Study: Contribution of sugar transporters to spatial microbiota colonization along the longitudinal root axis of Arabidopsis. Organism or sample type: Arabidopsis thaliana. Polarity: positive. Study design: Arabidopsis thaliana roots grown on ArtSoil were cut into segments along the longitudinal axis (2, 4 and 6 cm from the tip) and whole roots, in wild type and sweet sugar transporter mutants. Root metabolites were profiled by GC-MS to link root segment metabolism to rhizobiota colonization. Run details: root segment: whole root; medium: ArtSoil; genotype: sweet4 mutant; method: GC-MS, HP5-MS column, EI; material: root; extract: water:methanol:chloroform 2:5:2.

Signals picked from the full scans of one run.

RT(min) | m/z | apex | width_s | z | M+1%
17.05 | 61.0 | 1.2e4 | 2 | 1 | 9
17.05 | 109.1 | 1.2e4 | 2 | - | -
17.05 | 89.0 | 1.1e4 | 2 | - | -
17.05 | 215.1 | 1.1e4 | 2 | 1 | 24
17.05 | 99.1 | 9.7e3 | 2 | - | -
17.05 | 70.1 | 9.4e3 | 2 | - | -
17.05 | 112.1 | 9.4e3 | 2 | - | -
17.05 | 135.1 | 7.5e3 | 2 | - | -
17.05 | 96.0 | 7.0e3 | 2 | - | -
17.05 | 199.1 | 6.9e3 | 2 | 1 | 24
17.05 | 173.1 | 6.9e3 | 2 | - | -
17.05 | 121.1 | 6.4e3 | 2 | - | -
17.05 | 229.1 | 6.4e3 | 2 | - | -
17.05 | 115.0 | 6.0e3 | 2 | - | -
17.05 | 174.1 | 5.7e3 | 1 | - | -
17.05 | 125.1 | 5.6e3 | 2 | - | -
17.05 | 82.0 | 5.4e3 | 2 | - | -
17.05 | 154.1 | 5.4e3 | 2 | - | -
17.05 | 213.1 | 5.1e3 | 2 | - | -
17.05 | 223.2 | 5.0e3 | 2 | - | -
17.05 | 68.1 | 5.0e3 | 2 | - | -
17.05 | 285.2 | 4.9e3 | 2 | - | -
17.05 | 87.0 | 4.8e3 | 2 | - | -
17.05 | 91.0 | 4.5e3 | 2 | - | -
17.05 | 86.0 | 4.2e3 | 2 | - | -
17.05 | 210.1 | 3.1e3 | 2 | - | -
17.05 | 189.0 | 2.8e3 | 2 | - | -
17.05 | 140.0 | 2.7e3 | 2 | - | -
17.05 | 88.0 | 2.0e3 | 2 | - | -
17.05 | 267.0 | 1.8e3 | 5 | - | -
17.05 | 163.0 | 1.8e3 | 2 | - | -
17.05 | 286.2 | 1.7e3 | 2 | - | -
17.05 | 266.2 | 1.4e3 | 1 | - | -
17.05 | 247.1 | 1.3e3 | 1 | - | -
17.05 | 138.0 | 1.3e3 | 2 | - | -
17.05 | 105.0 | 1.1e4 | 2 | - | -
17.05 | 241.1 | 1.1e4 | 2 | - | -
17.05 | 188.1 | 9.4e3 | 2 | - | -
17.05 | 93.1 | 8.2e3 | 2 | - | -
17.05 | 327.2 | 8.2e3 | 2 | 1 | 36
